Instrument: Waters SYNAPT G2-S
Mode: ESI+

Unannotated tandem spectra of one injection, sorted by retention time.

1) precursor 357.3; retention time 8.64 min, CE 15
BEGIN PEAKS
79.1|13
80.0|10
81.1|29
93.1|13
95.1|12
105.1|38
107.1|29
109.1|27
115.0|15
121.1|32
129.1|18
135.1|14
139.0|29
151.0|18
159.1|13
169.1|26
177.1|15
180.0|14
201.2|20
229.2|19
233.7|10
245.9|12
268.3|100
276.1|13
299.3|12
309.8|16
357.3|14
357.3|13
END PEAKS

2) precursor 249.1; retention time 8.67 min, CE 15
BEGIN PEAKS
53.5|31
57.2|64
60.0|46
62.2|31
75.9|58
78.1|78
78.3|50
82.1|39
85.5|41
87.1|62
90.5|30
94.6|61
98.4|50
102.3|100
103.9|31
110.9|41
111.5|51
116.9|27
135.9|41
142.5|30
151.6|31
161.3|29
168.0|46
176.3|37
178.8|38
216.6|29
217.2|73
244.9|38
END PEAKS

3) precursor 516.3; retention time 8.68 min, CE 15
BEGIN PEAKS
93.1|31
95.1|27
126.0|36
138.0|40
157.1|77
161.1|27
171.1|27
175.1|27
183.1|29
202.3|26
208.1|41
209.1|29
218.0|32
225.2|27
227.1|59
232.6|27
240.3|27
319.2|67
337.3|92
338.3|29
354.2|60
416.2|55
423.5|27
442.3|46
462.3|100
463.3|49
464.3|41
491.3|31
END PEAKS

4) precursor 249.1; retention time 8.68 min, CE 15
BEGIN PEAKS
65.3|37
103.0|100
126.1|33
178.0|37
192.7|37
209.0|49
END PEAKS

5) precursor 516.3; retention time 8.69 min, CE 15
BEGIN PEAKS
56.4|21
96.1|20
108.0|20
133.1|20
141.1|19
147.1|20
188.1|26
189.1|21
208.1|20
227.2|33
227.2|47
228.1|23
245.1|20
337.2|28
338.2|23
338.3|60
389.5|18
395.3|29
414.2|44
420.6|23
423.5|25
445.2|46
459.5|21
462.3|53
463.2|27
463.3|100
464.3|43
465.3|22
END PEAKS

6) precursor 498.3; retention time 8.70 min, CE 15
BEGIN PEAKS
58.2|54
88.4|43
108.1|71
108.5|70
119.4|51
134.4|49
162.2|43
164.5|75
186.4|57
189.9|65
263.6|57
295.0|47
295.2|53
306.3|66
310.4|45
313.4|46
317.0|77
319.2|100
326.6|48
337.2|56
352.3|45
383.2|61
413.8|57
420.3|82
439.3|53
461.3|48
462.3|52
494.1|44
END PEAKS

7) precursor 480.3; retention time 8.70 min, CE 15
BEGIN PEAKS
91.1|16
107.1|26
110.3|17
126.0|30
143.1|26
157.1|28
158.1|16
162.5|16
183.1|15
185.1|17
187.1|18
199.1|27
208.1|15
209.1|24
209.1|16
213.2|36
241.2|18
337.2|100
338.3|63
355.1|22
384.2|48
384.4|25
436.3|17
453.0|27
462.3|79
462.3|39
463.3|34
475.2|17
END PEAKS

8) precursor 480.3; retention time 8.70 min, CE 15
BEGIN PEAKS
126.0|81
131.1|17
143.1|27
145.1|32
155.5|18
157.1|20
169.1|26
171.1|23
184.9|26
195.1|24
208.1|25
209.1|54
213.2|26
215.1|22
221.1|38
227.1|43
228.1|32
228.2|25
319.2|81
320.2|31
320.2|41
337.2|78
337.2|68
337.8|21
338.2|41
462.3|100
463.3|35
472.8|18
END PEAKS

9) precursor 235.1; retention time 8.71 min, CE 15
BEGIN PEAKS
52.2|20
91.1|20
122.0|22
138.9|67
139.0|48
140.0|44
143.3|35
167.3|24
177.4|19
181.8|29
191.7|21
208.1|37
209.1|42
211.0|25
213.1|26
218.0|21
225.6|23
229.7|26
233.0|26
233.4|22
235.1|100
END PEAKS

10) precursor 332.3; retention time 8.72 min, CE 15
BEGIN PEAKS
67.1|7
91.1|13
91.1|13
104.0|8
105.0|8
123.0|14
138.9|51
147.0|10
149.2|8
157.0|12
161.0|7
163.3|6
168.0|7
173.0|6
175.3|9
183.0|6
191.0|10
195.0|9
200.8|10
201.0|14
218.8|6
219.0|44
240.3|89
242.3|9
243.0|11
247.0|10
261.1|11
332.3|100
END PEAKS

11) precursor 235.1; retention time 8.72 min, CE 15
BEGIN PEAKS
106.9|23
115.0|30
117.0|18
138.9|43
152.1|26
157.0|65
158.4|25
159.0|43
168.9|23
171.1|18
175.0|65
191.0|22
203.0|94
219.0|100
220.2|32
235.1|29
235.1|26
END PEAKS

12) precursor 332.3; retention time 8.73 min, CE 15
BEGIN PEAKS
79.0|13
80.1|4
91.1|7
91.1|13
98.5|4
122.0|9
138.9|17
140.0|4
141.0|4
159.0|4
159.0|4
165.0|7
166.9|6
173.0|4
184.0|4
191.0|4
199.0|4
211.4|7
219.0|8
219.0|6
221.0|4
240.3|57
241.3|5
242.3|5
261.1|12
262.1|5
275.0|4
332.3|100
END PEAKS

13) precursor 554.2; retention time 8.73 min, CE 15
BEGIN PEAKS
51.4|31
100.8|31
112.5|41
125.1|36
141.0|31
144.1|28
148.0|33
153.0|40
165.0|30
168.5|33
175.7|28
282.5|29
294.8|59
327.4|42
412.2|41
413.3|94
413.3|47
484.2|35
485.2|33
500.2|50
500.2|50
502.2|47
505.4|30
518.2|100
520.3|37
536.2|41
538.3|53
554.2|56
END PEAKS

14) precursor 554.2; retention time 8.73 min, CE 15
BEGIN PEAKS
152.0|10
155.7|12
185.1|12
235.1|13
242.3|16
337.9|11
359.2|15
372.7|16
395.2|18
412.2|10
413.3|16
429.2|54
473.8|11
484.2|80
497.3|18
500.2|11
500.2|11
518.2|17
518.2|33
518.9|14
521.7|11
523.4|19
536.2|36
536.2|34
538.2|11
538.3|18
554.2|31
554.2|100
END PEAKS

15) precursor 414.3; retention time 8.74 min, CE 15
BEGIN PEAKS
63.0|59
78.2|81
91.1|92
107.1|62
121.1|76
143.1|46
149.1|49
152.1|61
161.1|59
167.4|54
177.1|58
193.7|50
197.2|100
201.2|97
205.8|46
225.2|46
225.9|55
227.2|47
230.3|55
239.2|49
260.3|49
269.6|49
271.0|51
272.3|61
341.3|73
364.5|91
371.0|79
414.3|65
END PEAKS

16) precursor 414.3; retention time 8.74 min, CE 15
BEGIN PEAKS
76.0|67
81.1|63
99.8|72
105.1|37
111.1|44
119.1|79
129.1|54
131.1|88
133.1|69
138.1|58
145.1|49
149.1|56
151.1|64
156.2|40
158.1|40
159.1|40
172.1|54
175.1|41
184.2|53
191.1|38
204.3|58
296.2|53
321.3|100
326.9|41
339.3|54
341.5|65
345.8|40
387.5|54
END PEAKS

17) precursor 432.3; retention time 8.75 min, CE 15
BEGIN PEAKS
63.8|58
69.6|42
81.2|51
81.7|42
88.8|57
104.8|46
105.6|51
119.1|58
131.4|52
133.1|64
155.1|69
156.5|45
159.0|54
161.1|50
177.1|74
199.6|46
220.7|54
278.0|59
321.3|80
339.3|54
348.8|41
356.2|46
361.4|42
365.4|55
369.3|42
414.3|100
423.0|42
432.3|46
END PEAKS

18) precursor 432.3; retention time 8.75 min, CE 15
BEGIN PEAKS
54.8|53
91.1|100
92.1|33
107.1|46
110.0|57
113.1|43
121.1|85
145.1|84
149.1|46
174.3|41
175.1|43
200.2|36
210.6|44
213.2|39
229.2|94
277.5|41
301.6|49
322.1|37
322.3|43
332.2|37
340.3|84
388.2|40
395.3|49
396.3|90
414.3|62
414.3|76
415.1|45
432.3|57
END PEAKS

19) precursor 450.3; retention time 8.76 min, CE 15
BEGIN PEAKS
70.9|68
76.0|61
79.1|50
79.6|49
97.6|57
97.7|55
105.9|43
119.1|56
149.1|42
155.8|51
161.1|48
183.8|50
185.1|45
187.3|45
213.2|42
215.2|51
242.1|43
308.9|56
321.3|96
338.3|44
339.3|65
358.4|68
396.5|44
401.5|69
406.8|57
414.3|44
415.3|100
450.6|48
END PEAKS

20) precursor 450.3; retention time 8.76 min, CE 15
BEGIN PEAKS
118.1|28
131.1|40
147.1|30
157.1|29
158.1|31
159.1|38
175.1|18
180.9|23
184.5|20
185.1|24
199.1|20
213.2|37
225.2|20
238.1|18
243.2|26
251.2|19
299.0|18
321.2|20
321.3|49
339.0|29
339.3|41
340.3|20
365.9|18
398.5|18
414.3|100
415.3|81
424.2|28
450.3|18
END PEAKS

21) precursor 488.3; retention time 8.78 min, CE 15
BEGIN PEAKS
53.6|53
63.6|55
64.3|51
65.2|70
68.7|62
81.9|58
84.3|58
134.9|79
146.3|66
152.0|46
184.1|98
208.6|95
222.1|100
230.0|81
233.2|62
263.3|54
280.6|54
290.1|61
306.1|54
311.4|61
321.5|48
336.8|95
415.3|65
450.2|55
452.5|48
465.1|49
471.0|66
488.3|68
END PEAKS

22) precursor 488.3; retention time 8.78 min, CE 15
BEGIN PEAKS
64.5|18
66.0|24
113.6|33
113.9|40
117.1|14
117.1|15
150.1|17
175.9|15
220.2|21
235.1|15
249.6|41
261.1|18
273.8|23
283.3|20
292.4|31
295.1|26
328.9|15
334.6|22
361.0|33
392.0|15
395.4|26
399.0|19
402.5|46
462.7|23
471.1|16
486.3|25
488.1|24
488.3|100
END PEAKS

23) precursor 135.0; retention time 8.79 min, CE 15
BEGIN PEAKS
53.0|39
53.2|50
54.1|41
58.4|80
62.0|39
62.8|77
66.9|43
67.9|84
69.8|61
82.8|83
82.9|56
92.6|80
103.1|67
106.2|56
111.3|59
112.5|53
113.7|49
115.9|57
116.4|73
117.9|54
119.0|86
122.4|81
125.1|100
126.0|53
126.4|83
127.2|80
127.2|66
134.8|93
END PEAKS

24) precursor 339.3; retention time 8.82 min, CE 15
BEGIN PEAKS
105.1|38
115.1|26
117.1|27
126.1|30
130.1|26
141.1|27
143.1|31
145.1|65
147.1|61
153.1|35
155.1|24
157.1|71
159.1|39
161.1|50
167.1|24
171.1|44
173.1|30
175.1|39
181.7|29
198.1|40
226.2|34
240.9|32
255.2|31
258.2|61
266.1|29
267.7|44
282.1|30
321.3|100
END PEAKS

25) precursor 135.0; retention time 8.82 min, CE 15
BEGIN PEAKS
81.0|100
END PEAKS

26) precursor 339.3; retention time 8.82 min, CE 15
BEGIN PEAKS
91.1|63
93.1|61
95.1|46
100.1|40
118.0|48
119.1|60
129.1|32
135.1|30
142.9|29
143.1|26
144.1|29
145.1|50
147.1|44
164.1|27
179.1|36
180.1|58
187.1|40
201.2|58
211.1|40
222.9|34
223.1|30
226.2|36
255.9|29
268.2|28
280.9|26
321.3|63
339.3|100
339.3|66
END PEAKS

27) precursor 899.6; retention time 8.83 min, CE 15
BEGIN PEAKS
123.0|5
161.1|8
161.4|5
201.2|4
202.2|5
275.6|7
294.9|4
333.8|6
339.3|12
414.3|100
415.3|5
415.3|19
416.3|7
432.3|22
440.8|5
451.5|4
482.1|5
487.4|5
512.6|4
552.4|6
559.8|8
610.7|4
674.2|6
753.5|4
776.5|5
865.4|8
899.6|5
899.6|7
END PEAKS

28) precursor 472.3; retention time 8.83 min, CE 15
BEGIN PEAKS
50.4|5
105.1|4
124.9|4
145.1|9
157.1|6
202.5|5
215.2|7
219.6|6
233.6|3
234.1|5
236.1|5
249.1|6
315.1|4
322.3|5
325.1|7
339.3|8
361.7|5
363.5|5
383.0|6
396.3|7
409.0|3
409.4|4
414.3|14
420.2|6
454.3|10
466.8|4
472.2|4
472.3|100
END PEAKS

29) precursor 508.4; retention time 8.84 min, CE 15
BEGIN PEAKS
53.1|30
83.3|27
141.1|29
154.1|30
204.8|29
209.1|100
218.4|27
231.0|27
252.6|70
257.1|27
287.1|27
294.7|46
305.6|34
317.0|29
331.8|45
336.5|36
359.9|50
375.7|32
407.2|55
408.6|34
420.7|39
423.3|39
425.3|34
427.8|41
461.9|27
467.1|43
468.5|25
474.0|34
END PEAKS

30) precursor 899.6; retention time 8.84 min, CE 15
BEGIN PEAKS
158.1|4
203.2|4
205.2|3
212.1|3
235.1|9
236.3|4
237.2|2
239.1|4
262.8|3
265.1|3
278.2|7
284.0|3
305.2|3
321.2|12
334.2|3
339.3|11
341.6|4
360.1|3
414.3|100
415.3|36
432.3|17
432.3|10
433.3|9
436.2|3
450.3|7
565.2|3
717.4|4
771.3|3
END PEAKS

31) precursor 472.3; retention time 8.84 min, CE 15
BEGIN PEAKS
54.6|7
132.0|6
159.1|7
163.0|5
192.1|7
237.2|10
239.2|6
254.1|7
255.2|8
261.1|7
335.1|6
339.3|17
361.9|6
382.4|8
384.9|6
385.4|6
391.4|15
397.3|9
398.3|5
410.7|21
414.1|11
414.3|9
436.1|8
455.2|6
465.1|7
472.3|100
472.3|34
472.4|6
END PEAKS

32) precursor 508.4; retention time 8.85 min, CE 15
BEGIN PEAKS
99.0|26
105.1|84
123.0|39
170.8|87
182.3|40
203.0|34
217.0|34
224.9|37
255.2|42
264.1|26
388.3|40
407.4|53
414.9|23
434.2|100
468.0|34
473.1|27
END PEAKS

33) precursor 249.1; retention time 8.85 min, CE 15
BEGIN PEAKS
50.3|58
50.9|72
52.8|51
58.6|50
58.6|58
74.9|100
83.9|47
88.7|82
90.5|58
94.8|50
101.1|55
118.1|57
131.6|45
141.0|45
150.3|52
157.9|38
178.0|45
179.4|82
181.1|62
183.9|95
186.9|78
192.3|43
207.8|40
222.3|97
224.9|47
225.9|40
227.4|48
246.1|47
END PEAKS

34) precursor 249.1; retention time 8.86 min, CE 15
BEGIN PEAKS
67.4|22
104.1|17
104.9|18
156.1|100
174.1|14
175.1|22
194.2|12
195.2|22
221.1|45
225.9|25
END PEAKS

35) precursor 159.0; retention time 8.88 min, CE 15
BEGIN PEAKS
52.4|24
60.1|23
61.8|25
67.8|23
72.4|31
75.2|30
78.3|25
79.0|31
85.9|42
93.4|23
95.8|31
99.3|28
101.1|27
101.9|45
112.0|100
117.0|38
118.3|54
120.0|24
131.1|25
139.7|24
143.6|27
145.0|23
147.2|57
150.0|31
151.3|42
152.9|38
155.7|39
159.0|29
END PEAKS

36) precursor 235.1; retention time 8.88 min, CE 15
BEGIN PEAKS
67.1|10
70.5|12
72.2|12
75.2|18
96.5|17
104.4|10
106.0|16
117.0|12
125.1|22
137.0|10
139.0|100
148.1|10
162.5|11
169.9|34
181.9|19
183.0|11
207.0|21
224.9|12
235.1|62
END PEAKS

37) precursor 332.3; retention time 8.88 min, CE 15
BEGIN PEAKS
91.1|15
113.1|7
119.0|8
123.0|5
138.9|34
139.9|8
157.0|7
163.0|10
165.0|6
178.9|5
191.0|5
192.0|5
195.0|9
201.0|5
203.0|10
220.0|5
221.0|5
235.1|5
237.0|6
237.0|8
240.3|35
240.3|15
240.5|5
241.3|15
245.0|6
261.0|7
261.1|21
332.3|100
END PEAKS

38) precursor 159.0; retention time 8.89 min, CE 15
BEGIN PEAKS
81.0|100
87.0|43
104.9|89
105.6|80
107.1|48
113.0|79
115.0|34
117.0|38
118.0|54
END PEAKS

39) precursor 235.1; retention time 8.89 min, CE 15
BEGIN PEAKS
55.9|49
57.7|35
58.4|31
75.5|28
119.6|40
138.9|69
139.9|45
139.9|100
145.1|60
195.0|69
END PEAKS

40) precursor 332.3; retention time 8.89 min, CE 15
BEGIN PEAKS
58.1|4
71.0|4
79.0|4
91.1|15
92.1|7
123.0|12
124.0|4
138.0|7
138.9|34
139.9|5
141.0|5
157.0|12
163.0|6
163.0|7
165.0|5
183.1|4
191.0|17
199.0|4
201.0|5
202.0|7
240.3|45
241.3|5
250.1|4
251.0|4
261.1|9
276.0|9
294.0|5
332.3|100
END PEAKS

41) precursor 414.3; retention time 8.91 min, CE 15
BEGIN PEAKS
61.0|47
79.1|52
80.8|68
84.3|62
89.6|68
119.1|68
124.8|71
128.2|49
136.2|54
157.1|50
157.3|48
177.1|59
181.6|69
187.3|51
199.1|47
201.2|48
208.3|48
246.4|46
250.3|100
261.4|47
277.4|46
309.4|72
325.3|54
339.3|96
344.0|83
350.3|64
380.3|83
414.1|72
END PEAKS

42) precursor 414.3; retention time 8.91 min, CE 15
BEGIN PEAKS
83.1|49
93.1|42
105.1|92
121.1|52
137.1|60
145.1|63
147.1|43
159.0|45
163.1|58
173.1|66
177.7|84
178.1|57
188.1|48
189.2|63
215.2|58
266.2|43
318.9|51
321.2|70
339.3|64
345.3|48
352.2|43
357.6|42
360.8|54
395.5|39
397.5|76
414.1|55
414.3|45
414.6|100
END PEAKS

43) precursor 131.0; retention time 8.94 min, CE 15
BEGIN PEAKS
51.4|92
55.0|31
61.2|27
65.0|16
65.9|32
66.7|100
67.9|69
68.8|28
69.6|48
70.1|80
72.0|35
76.5|53
78.5|36
83.5|56
91.5|53
98.2|34
101.2|45
101.9|16
105.0|40
105.7|62
112.0|45
113.2|42
121.5|31
123.0|33
END PEAKS

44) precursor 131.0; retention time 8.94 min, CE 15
BEGIN PEAKS
57.8|100
62.0|67
68.8|85
97.3|71
END PEAKS

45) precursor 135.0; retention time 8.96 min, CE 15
BEGIN PEAKS
53.8|35
54.3|100
56.6|32
58.9|51
61.2|29
76.3|29
76.9|18
78.4|44
86.0|46
86.9|23
87.4|44
89.0|26
89.1|45
89.4|41
94.7|29
100.3|40
101.2|44
107.7|44
112.7|27
114.8|66
121.0|24
135.3|51
END PEAKS

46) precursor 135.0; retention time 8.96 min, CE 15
BEGIN PEAKS
76.3|59
100.5|82
102.7|100
END PEAKS

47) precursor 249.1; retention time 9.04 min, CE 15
BEGIN PEAKS
133.4|76
202.1|100
END PEAKS

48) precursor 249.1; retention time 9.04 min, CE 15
BEGIN PEAKS
102.1|100
END PEAKS

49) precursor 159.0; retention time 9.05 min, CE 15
BEGIN PEAKS
50.9|50
60.4|47
61.3|30
62.3|58
62.3|33
63.9|23
69.7|56
70.4|61
70.9|30
72.2|38
75.6|29
77.0|41
77.4|100
79.0|42
88.9|36
97.9|45
100.4|42
100.9|59
113.0|64
113.3|33
117.0|67
129.7|32
131.3|64
133.0|27
134.9|33
146.5|44
151.0|28
156.5|37
END PEAKS

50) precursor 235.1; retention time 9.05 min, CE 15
BEGIN PEAKS
79.0|14
133.3|26
138.9|100
148.3|16
149.1|23
157.0|17
165.6|25
172.1|30
177.8|16
190.2|14
199.0|25
219.0|26
219.2|33
235.1|34
END PEAKS

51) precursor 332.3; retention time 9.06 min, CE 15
BEGIN PEAKS
58.1|3
87.0|2
91.1|16
121.2|3
123.0|6
138.9|8
141.0|2
157.0|3
159.0|3
163.0|11
165.0|3
175.0|4
177.0|4
191.0|10
195.0|4
201.0|4
211.0|4
217.0|5
219.0|9
233.0|5
240.3|38
241.3|13
244.7|6
245.6|3
261.1|10
264.6|3
332.2|3
332.3|100
END PEAKS
